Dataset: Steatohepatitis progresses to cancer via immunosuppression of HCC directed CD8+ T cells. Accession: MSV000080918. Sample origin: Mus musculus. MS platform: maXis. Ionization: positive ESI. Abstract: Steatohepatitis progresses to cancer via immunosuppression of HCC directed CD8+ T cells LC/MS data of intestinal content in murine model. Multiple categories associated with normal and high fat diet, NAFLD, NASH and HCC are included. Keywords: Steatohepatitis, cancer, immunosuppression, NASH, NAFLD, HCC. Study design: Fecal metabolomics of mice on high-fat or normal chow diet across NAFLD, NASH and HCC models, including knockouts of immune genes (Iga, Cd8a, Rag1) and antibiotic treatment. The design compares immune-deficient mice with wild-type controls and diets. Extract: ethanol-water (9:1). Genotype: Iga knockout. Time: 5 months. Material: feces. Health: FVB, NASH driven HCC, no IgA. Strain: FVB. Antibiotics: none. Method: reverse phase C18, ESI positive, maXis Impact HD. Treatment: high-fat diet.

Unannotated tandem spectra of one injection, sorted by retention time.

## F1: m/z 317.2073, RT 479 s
mz        RA
112.0726  8
136.9305  14
149.1360  11
211.0969  9
225.0837  7
242.1292  13
264.1235  8
275.1278  23
284.1291  15
288.1686  8
294.1638  9
301.1888  8
305.1920  13
317.2042  100

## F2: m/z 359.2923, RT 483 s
mz        RA
81.0708   13
105.0686  10
135.1140  16
137.1324  11
147.1141  12
149.1288  13
161.1295  14
163.1533  9
169.1276  12
173.1323  10
195.1322  12
203.1742  10
343.2612  11
359.2898  100

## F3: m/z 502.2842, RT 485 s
mz        RA
135.0781  6
247.0547  9
327.2863  100
328.2962  22
398.2484  7
415.2524  10
433.2655  12
434.2652  14
451.2747  66
452.2733  12
463.2762  7
479.2653  15
499.3287  31
500.3455  14

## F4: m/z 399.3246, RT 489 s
mz        RA
119.0865  31
149.1276  30
150.1392  30
205.1589  27
215.1365  27
229.1961  33
277.2164  32
323.2701  30
342.2892  32
359.2897  59
360.2925  29
382.3194  35
383.2937  32
399.3209  100

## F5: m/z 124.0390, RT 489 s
mz        RA
123.0550  11
123.0940  4
124.0392  100
124.0862  36

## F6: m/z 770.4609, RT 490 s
mz        RA
145.0605  35
327.1051  8
403.3555  10
445.3651  23
503.3528  17
520.3765  8
605.3967  14
605.4380  9
623.4095  51
624.4101  23
752.4517  84
753.4531  43
768.4801  12
770.4591  100

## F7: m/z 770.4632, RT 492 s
mz        RA
137.0583  30
145.0604  28
327.0966  23
403.3532  26
445.3615  28
520.3727  26
521.3873  44
605.4008  23
623.4097  100
624.4047  32
752.4474  96
753.4556  70
767.5374  28
770.4610  100

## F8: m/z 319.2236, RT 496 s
mz        RA
81.0734   8
98.9853   5
126.0292  8
165.0465  7
203.1864  6
228.0638  7
228.9701  6
275.1883  6
279.1174  6
305.6822  7
307.1920  7
313.0371  6
317.1700  8
319.2206  100

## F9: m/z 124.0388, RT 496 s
mz        RA
123.0564  15
123.9794  4
124.0396  100
124.0876  23

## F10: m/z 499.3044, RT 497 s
mz        RA
95.0862   5
98.9874   3
155.0085  7
173.0205  9
189.1650  4
229.0551  4
327.2878  100
328.2914  20
463.2834  10
481.2917  4
496.2951  5
497.3102  7
497.3543  4
499.3017  7

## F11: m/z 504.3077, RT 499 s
mz        RA
135.1181  11
159.1286  8
329.2984  12
341.3051  21
367.3248  9
461.2624  69
462.2652  9
485.3253  8
489.3631  19
493.2850  8
501.3490  58
502.3197  30
502.3565  24
504.3071  100

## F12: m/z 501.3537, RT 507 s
mz        RA
81.0723   12
173.0236  9
223.1685  5
251.1064  4
327.2874  28
328.2942  12
357.2309  4
483.3185  5
485.3510  4
498.3647  7
499.2881  11
499.3335  14
499.4138  4
501.3483  100

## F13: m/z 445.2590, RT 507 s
mz        RA
135.1173  30
149.0968  46
151.0724  20
159.1160  16
191.0175  18
195.0975  21
197.0791  100
235.0965  16
249.1853  18
427.2563  19
430.3709  16
443.2316  17
443.3025  16
443.3550  27

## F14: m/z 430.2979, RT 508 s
mz        RA
133.1004  18
149.0282  13
164.8850  12
166.0522  83
279.2461  12
317.2145  10
339.2139  10
357.2447  13
358.2322  10
366.2986  83
367.2983  25
411.3067  21
428.3715  12
430.3023  100

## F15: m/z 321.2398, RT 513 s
mz        RA
79.0545   10
118.9161  10
129.0930  10
143.0526  13
161.1327  10
184.0760  10
248.1002  12
274.0058  10
279.1542  14
283.2724  20
291.1693  13
295.1444  12
319.2297  11
321.2393  100

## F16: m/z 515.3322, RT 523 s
mz        RA
193.0763  6
226.1079  6
341.3016  91
342.3049  26
345.2380  5
348.2448  8
453.3345  7
462.2688  7
480.2843  7
495.3083  6
497.3230  7
512.3510  7
513.3488  20
515.3317  100

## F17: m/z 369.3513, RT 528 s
mz        RA
81.0682   11
111.1184  12
133.0965  17
135.1167  10
147.1133  11
165.1665  14
179.1756  11
215.1783  16
243.2106  19
299.2725  10
313.2875  10
349.2730  12
367.2805  17
369.3534  100

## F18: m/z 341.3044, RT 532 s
mz        RA
123.1137  10
165.1340  14
201.1028  10
205.0309  9
244.1288  11
276.8802  9
293.2109  11
293.2640  12
313.2057  14
325.3182  9
339.1118  10
339.2281  16
339.2902  17
341.3026  100

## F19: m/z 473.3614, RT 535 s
mz        RA
120.0850  23
165.0901  22
171.1184  24
201.1374  19
249.1714  20
277.2082  20
331.2603  22
351.2283  18
437.3463  39
453.3421  22
459.3378  17
471.3055  18
471.3473  59
473.3569  100

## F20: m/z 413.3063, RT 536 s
mz        RA
123.1206  14
131.0833  12
133.0996  9
135.0902  11
162.0970  11
252.1954  9
275.1334  10
277.2111  17
305.6924  10
368.2355  10
379.3209  10
393.3458  12
411.3774  10
413.3055  100

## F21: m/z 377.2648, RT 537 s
mz        RA
112.0340  9
121.1009  8
133.1053  10
145.1023  9
246.2323  9
312.2476  11
337.2053  11
338.2186  10
341.1968  11
350.0417  8
362.1997  9
374.7583  31
375.2267  8
377.2627  100

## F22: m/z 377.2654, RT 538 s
mz        RA
83.0883   13
95.0865   8
112.0267  9
181.1631  6
205.1209  7
230.1114  6
236.9958  6
264.2604  9
281.1047  7
291.2474  6
332.2154  7
355.2213  11
375.2655  12
377.2675  100

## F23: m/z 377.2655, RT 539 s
mz        RA
93.0705   12
96.0898   9
135.1190  6
141.1370  7
205.0682  13
231.1634  11
264.2197  7
301.1683  8
321.2547  6
344.7278  9
355.2476  8
357.2726  6
374.7592  6
377.2646  100

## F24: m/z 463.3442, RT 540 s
mz        RA
165.0942  21
166.0970  24
167.1117  27
251.1976  18
315.2676  16
334.2794  18
349.2386  21
425.3338  16
427.3196  16
445.3319  39
460.3056  21
461.2361  25
461.2692  46
461.3237  100

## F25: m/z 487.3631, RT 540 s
mz        RA
121.1024  4
135.1212  5
155.0340  3
159.1180  3
181.0808  3
277.2126  4
284.2399  3
302.2013  4
303.2009  4
471.3406  4
473.3556  4
484.3851  4
485.3229  78
487.3655  100

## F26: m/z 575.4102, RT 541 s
mz        RA
95.0860   8
147.1140  7
157.1025  5
355.2752  5
401.3414  6
557.3802  6
557.4611  8
572.0472  5
572.2620  7
572.3748  10
572.4465  6
573.3793  13
573.4322  12
575.4111  100

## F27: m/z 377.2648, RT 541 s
mz        RA
119.0854  8
129.0701  9
130.9969  8
131.0881  6
139.1525  6
162.0498  9
180.0956  7
191.0208  6
199.1451  5
243.1390  6
250.0061  6
287.2518  7
343.1511  7
377.2682  100

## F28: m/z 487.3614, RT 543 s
mz        RA
95.0888   4
234.0916  3
313.2697  4
315.9439  3
321.2793  3
337.2154  3
339.2760  4
472.3590  4
473.3669  6
484.4054  3
485.2320  4
485.2898  31
485.3216  53
487.3574  100

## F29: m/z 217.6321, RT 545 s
mz        RA
81.0722   8
83.0868   11
95.0869   10
96.0912   6
98.9799   6
112.9907  6
131.0017  55
147.1165  5
148.9890  6
149.0115  53
167.0224  34
197.1189  100
198.1198  5
206.1229  78

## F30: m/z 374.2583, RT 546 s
mz        RA
81.0713   8
95.0871   10
121.1031  3
131.0027  5
149.0107  13
206.1227  6
243.1446  3
263.2340  9
264.2482  4
319.1902  9
337.2041  30
338.2056  5
355.2167  4
374.2579  100

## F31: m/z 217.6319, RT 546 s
mz        RA
81.0714   22
123.1141  8
131.0013  33
137.1283  9
149.0111  48
150.9999  5
167.0221  23
170.9878  5
185.0335  5
192.1208  5
197.1194  85
206.1223  100
206.1572  5
215.1273  10

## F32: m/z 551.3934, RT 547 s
mz        RA
89.0605   6
126.0212  9
197.1216  11
263.2006  6
319.1951  6
337.2047  28
374.2563  100
374.7605  47
375.2625  20
375.7589  7
393.2322  12
536.3391  6
549.3781  26
551.3947  13

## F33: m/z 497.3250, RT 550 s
mz        RA
98.9844   30
140.0665  12
141.0735  7
155.0095  97
173.0212  34
229.0464  52
233.1540  7
341.3051  18
342.3109  11
423.2866  17
458.3337  7
495.2946  11
495.3507  12
497.3252  100

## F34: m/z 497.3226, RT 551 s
mz        RA
97.0996   4
98.9843   25
123.1172  5
140.0656  8
155.0091  100
173.0197  43
229.0444  64
325.3100  12
327.3210  5
341.3053  7
423.2817  21
495.3095  7
495.3412  9
497.3211  93

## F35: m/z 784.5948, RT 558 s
mz        RA
184.0715  32
199.1771  16
352.2980  19
353.2994  15
354.3121  17
366.3151  31
381.3237  83
382.3273  21
383.3353  12
523.3862  58
524.3922  27
540.4111  43
766.5825  100
767.5890  55

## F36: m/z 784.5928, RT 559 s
mz        RA
184.0711  20
308.3272  10
352.2978  17
366.3114  22
381.3251  78
382.3292  16
409.3233  9
494.4160  16
523.3918  45
524.3883  19
540.4083  18
766.5828  100
767.5868  44
768.5934  19

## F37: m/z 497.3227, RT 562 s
mz        RA
83.0868   8
97.1018   7
98.9848   31
155.0103  100
173.0168  17
229.0451  43
423.2900  10
424.2802  9
477.3928  11
480.2869  7
494.3407  8
495.3074  11
495.3553  13
497.3254  84

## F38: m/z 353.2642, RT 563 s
mz        RA
106.0766  4
113.0927  4
135.1149  4
149.0116  7
176.0955  5
179.0815  5
296.1926  5
310.1467  5
325.6915  4
335.2019  4
350.7640  5
351.2625  10
351.7622  7
353.2641  100

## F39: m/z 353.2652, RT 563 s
mz        RA
99.0642   5
149.0792  5
149.1310  5
175.1258  6
216.1899  6
223.0870  5
231.1409  5
309.1346  6
313.2038  5
338.3334  5
350.7615  8
351.2505  9
351.3059  9
353.2609  100

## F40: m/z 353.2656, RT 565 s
mz        RA
110.0812  6
123.1196  7
149.0093  6
164.0854  8
165.0839  7
169.0270  12
172.0159  6
184.0713  6
223.0414  12
244.0930  7
331.2812  8
332.2921  9
335.2126  6
353.2612  100

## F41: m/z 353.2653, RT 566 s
mz        RA
134.9938  8
137.1337  9
170.9439  9
187.1515  9
193.0512  8
217.1977  12
225.1211  9
254.2518  9
256.0682  10
328.1612  10
329.1646  12
335.2933  13
351.2843  14
353.2645  100

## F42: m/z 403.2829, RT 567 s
mz        RA
106.0672  15
149.0137  5
152.9843  5
156.1502  5
190.8060  6
223.1940  5
237.1765  5
252.1125  5
311.1884  8
387.3254  7
393.7437  5
401.2794  12
401.7773  7
403.2805  100

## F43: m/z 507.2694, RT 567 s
mz        RA
81.0695   12
97.1021   12
142.0248  31
247.1667  8
255.2258  18
369.3539  20
473.3597  8
487.4218  8
504.3306  11
504.3752  10
504.8243  9
505.2692  9
505.3494  43
507.2738  100

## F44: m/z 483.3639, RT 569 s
mz        RA
137.0454  4
165.1604  3
179.0670  4
191.0721  4
262.1571  6
299.0707  4
313.2661  5
359.9819  5
391.3439  4
446.2906  5
477.2811  4
481.2914  7
481.3649  69
483.3667  100

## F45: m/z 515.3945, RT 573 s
mz        RA
142.0249  5
231.1440  22
313.2043  10
314.2052  4
331.2119  13
350.2559  100
350.7609  34
351.2614  9
359.2643  4
387.2412  9
405.2543  4
512.3043  5
513.3115  17
513.3546  23

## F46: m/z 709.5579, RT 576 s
mz        RA
353.2639  100
354.2693  17
355.2733  3
363.2602  3
379.2803  86
380.2836  27
528.4094  7
707.4829  3

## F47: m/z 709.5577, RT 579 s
mz        RA
353.2637  100
354.2677  16
363.2663  4
376.2769  3
379.2791  86
380.2835  19

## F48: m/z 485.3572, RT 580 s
mz        RA
147.1148  2
197.0784  8
219.0986  2
237.0799  2
237.1086  3
321.2749  15
322.2794  5
464.4207  2
469.2885  5
476.8382  2
482.3699  6
483.3101  11
483.3709  16
485.3554  100

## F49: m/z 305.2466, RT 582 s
mz        RA
91.0554   49
107.0720  57
107.0868  52
121.1003  70
123.1133  43
149.0935  41
149.1320  49
161.0929  52
193.1208  63
221.1521  91
235.1666  69
263.2126  53
287.2339  65
303.2294  100

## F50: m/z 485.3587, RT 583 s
mz        RA
109.0677  1
197.0821  4
211.1059  1
263.1312  1
313.0269  1
321.2738  9
322.2784  2
400.8181  1
469.3101  1
482.3690  3
482.8027  1
483.2661  2
483.3672  11
485.3583  100

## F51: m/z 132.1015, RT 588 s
mz        RA
86.0974   100
87.1011   7
115.9655  5
132.1004  100

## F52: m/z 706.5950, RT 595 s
mz        RA
85.1014   4
184.0711  28
349.2739  6
350.3007  100
351.3067  36
352.3034  6
379.2809  47
380.2861  12
381.2878  4
703.4265  6
703.4553  7
703.5667  7
704.4303  5
704.5199  4

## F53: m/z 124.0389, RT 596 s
mz        RA
78.0323   5
80.0510   5
124.0409  100

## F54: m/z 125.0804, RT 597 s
mz        RA
82.0666   100
102.9470  69
108.0522  94
115.9623  66
116.9746  34

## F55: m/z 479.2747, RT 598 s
mz        RA
137.1309  3
159.1117  3
163.1077  4
165.0897  5
180.1230  3
357.2280  4
414.3921  3
441.3276  6
459.3402  4
459.3858  8
462.2772  3
477.3602  8
477.3955  10
479.2746  100

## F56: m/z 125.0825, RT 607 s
mz        RA
96.0462   100

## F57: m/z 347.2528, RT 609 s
mz        RA
81.0729   11
85.0999   8
121.1003  5
123.1139  7
133.1007  6
159.0170  9
217.0415  6
268.1322  5
270.9425  5
317.2108  8
327.7444  12
329.2028  7
345.1193  9
347.2574  100

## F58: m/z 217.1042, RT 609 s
mz        RA
90.9767   5
109.1002  11
151.9312  9
177.0047  9
204.1335  18
215.0959  7
217.1033  100

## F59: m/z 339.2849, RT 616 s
mz        RA
109.0994  5
147.0905  3
189.1638  4
199.7658  4
239.2340  3
255.2393  4
294.2305  5
303.2359  9
303.7310  4
304.2442  5
313.2086  4
331.2115  11
337.2698  41
339.2858  100

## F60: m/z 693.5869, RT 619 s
mz        RA
351.2311  4
351.2852  100
352.2907  10
353.2885  4
363.2861  7
365.2473  4
365.3022  53
366.3034  16
637.3103  4
659.2811  5
690.4994  5
691.4346  8
691.4568  9
691.5051  24

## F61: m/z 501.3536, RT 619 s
mz        RA
106.0665  8
121.0798  7
146.0265  7
219.0630  14
363.0993  7
457.3589  18
468.3634  7
470.3630  8
483.3412  47
498.2870  15
498.3600  18
499.3674  50
499.4164  7
501.3500  100

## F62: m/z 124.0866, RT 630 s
mz        RA
96.0341   3
124.0860  100

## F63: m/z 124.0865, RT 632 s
mz        RA
82.0715   9
124.0865  100

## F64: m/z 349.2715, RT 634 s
mz        RA
113.0535  6
121.0269  6
141.0866  4
163.9755  3
191.1382  4
227.1962  3
281.3105  8
329.9215  4
341.6747  5
344.0315  3
347.2527  10
349.2675  100

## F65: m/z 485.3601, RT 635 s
mz        RA
135.1167  3
179.1026  3
305.2825  3
313.2855  3
341.3110  3
359.2415  4
375.3232  3
443.2675  4
482.3661  3
482.3976  3
483.3450  82
485.3578  100

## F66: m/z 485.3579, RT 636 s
mz        RA
95.0147   2
145.0069  3
259.2150  3
313.2792  3
359.2481  4
443.2731  3
468.3676  3
482.3752  7
483.3443  80
485.3590  100

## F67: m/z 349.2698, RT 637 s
mz        RA
96.0892   7
123.1147  8
149.0935  7
181.1596  9
185.1347  8
223.1546  6
313.2570  6
332.1254  9
334.2486  6
349.2661  100

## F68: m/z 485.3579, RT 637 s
mz        RA
95.0840   2
104.0604  2
123.1165  2
228.0728  2
246.1184  2
246.1694  3
313.2709  2
371.1500  2
411.1669  2
443.2661  3
475.9499  2
481.8574  2
483.3452  54
485.3597  100

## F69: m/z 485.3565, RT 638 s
mz        RA
118.0009  3
203.0491  3
210.1819  3
267.2074  3
277.9882  3
341.3010  4
443.2442  5
465.3407  3
468.3634  3
471.3395  4
471.3823  4
482.3441  4
483.3454  70
485.3584  100

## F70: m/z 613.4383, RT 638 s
mz        RA
131.0865  7
153.0968  6
203.1031  8
223.1293  6
332.1913  10
426.3766  7
427.3883  7
517.4005  8
597.4550  7
610.4124  14
611.3419  9
611.4280  56
611.4871  11
613.4400  100

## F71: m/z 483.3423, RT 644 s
mz        RA
95.0863   6
97.1023   5
165.0865  6
173.0972  6
207.0278  4
220.0994  4
341.2331  4
461.7625  4
467.3578  5
469.3789  4
480.2847  4
481.2495  9
481.3250  10
483.3449  100

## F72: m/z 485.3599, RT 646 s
mz        RA
85.0654   5
146.0679  4
177.0857  5
203.0673  12
295.1583  4
313.2859  4
336.0482  6
360.2477  4
380.2234  4
441.3051  4
463.1532  4
467.3589  6
483.3445  51
485.3593  100

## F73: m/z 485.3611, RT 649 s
mz        RA
143.0524  6
219.1783  5
247.1350  6
305.2767  6
326.2267  5
415.2601  5
430.2159  6
441.2776  5
468.4084  8
471.3615  5
482.3355  11
482.3699  8
483.3479  19
485.3590  100

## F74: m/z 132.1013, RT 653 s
mz        RA
86.0971   76
109.0260  6
111.0205  4
113.0163  3
115.9661  3
119.0285  2
121.0206  2
121.9616  2
132.0996  100

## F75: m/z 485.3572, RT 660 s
mz        RA
83.0899   4
121.1053  4
141.1115  5
154.1171  4
203.0607  7
231.1185  4
259.1636  4
278.2577  4
314.2844  8
447.2904  4
467.3531  8
483.3005  7
483.3681  11
485.3595  100

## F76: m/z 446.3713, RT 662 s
mz        RA
111.1191  5
136.0883  11
149.0983  7
164.0793  29
165.0906  99
205.1216  29
220.1371  6
383.3304  6
427.3566  69
428.3635  100
429.3651  13
430.3606  8
444.3365  6
446.3705  12

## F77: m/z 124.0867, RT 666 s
mz        RA
123.0547  4
123.0894  7
124.0387  35
124.0858  100

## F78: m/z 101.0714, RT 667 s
mz        RA
89.0057   14
97.9516   19
98.0821   6
98.1115   10
99.0099   12
101.0728  100

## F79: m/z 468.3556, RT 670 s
mz        RA
121.1030  3
176.9887  3
186.0592  5
305.2782  4
315.0894  3
365.3528  3
417.3178  3
427.6897  3
450.9382  3
465.3721  9
466.3475  6
466.3721  6
466.4363  3
468.3575  100

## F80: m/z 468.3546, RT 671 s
mz        RA
161.0659  3
173.1287  3
183.0405  3
199.1499  3
206.8226  3
305.2779  7
323.2517  4
346.3170  4
349.2606  3
397.2245  5
425.2463  3
465.3775  4
466.3683  3
468.3565  100

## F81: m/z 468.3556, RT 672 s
mz        RA
83.0859   2
186.0669  7
197.0821  3
246.1566  2
306.2797  4
379.3109  2
380.2326  3
400.2307  3
401.2307  3
420.2170  3
465.2949  3
465.3726  13
466.3744  11
468.3558  100

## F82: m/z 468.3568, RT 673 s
mz        RA
93.0736   3
132.0782  4
186.0627  4
187.0800  5
204.0721  4
240.9328  3
250.3013  4
379.2216  3
419.2857  4
431.3227  3
465.3655  6
465.4000  3
466.3739  16
468.3568  100

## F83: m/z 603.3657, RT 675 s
mz        RA
119.0817  2
161.1331  2
257.1607  2
279.2380  3
307.2631  2
317.2467  2
582.4571  3
587.4987  3
600.2971  2
600.4675  13
601.3478  6
601.3998  7
601.4745  11
603.3661  100

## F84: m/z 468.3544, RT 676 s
mz        RA
98.0623   7
102.0692  6
159.1147  6
219.1704  8
274.0909  6
294.2259  6
400.2285  7
429.1758  7
461.2068  6
465.3578  11
465.4238  7
466.3718  16
466.7502  6
468.3542  100

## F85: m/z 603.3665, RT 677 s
mz        RA
95.0905   3
277.2177  3
279.2293  3
305.2546  3
366.1729  3
559.4716  4
583.4719  3
585.4896  4
599.4625  3
600.4673  23
601.3300  4
601.3837  4
601.4749  19
603.3664  100

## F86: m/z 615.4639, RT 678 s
mz        RA
300.1246  4
317.2107  5
319.2278  4
334.2371  4
335.2128  11
372.1053  5
372.3140  4
463.3337  4
473.3689  4
612.3377  5
612.4429  5
613.4450  54
613.5210  7
615.4562  100

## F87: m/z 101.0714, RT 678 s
mz        RA
98.0064   9
101.0709  100

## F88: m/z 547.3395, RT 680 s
mz        RA
105.0737  1
220.0742  1
223.1693  1
260.0947  1
371.3267  1
467.3919  1
509.2594  1
529.4408  2
531.4541  1
544.3957  6
545.3447  1
545.4225  11
545.5088  1
547.3383  100

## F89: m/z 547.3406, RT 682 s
mz        RA
139.9812  2
177.1690  2
185.1350  2
253.1243  2
257.0782  2
264.0686  6
279.2326  2
515.3084  2
529.4119  2
543.8189  2
544.4025  7
545.3174  3
545.4117  10
547.3389  100

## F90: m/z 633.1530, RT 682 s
mz        RA
117.0714  10
279.2332  11
301.0598  13
335.1481  25
357.0682  19
373.0923  14
447.1208  14
461.4006  19
465.3646  12
629.4750  19
631.3552  11
631.3973  11
631.4933  32
633.1480  100

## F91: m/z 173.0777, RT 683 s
mz        RA
128.1099  13
130.0531  10
173.0780  100
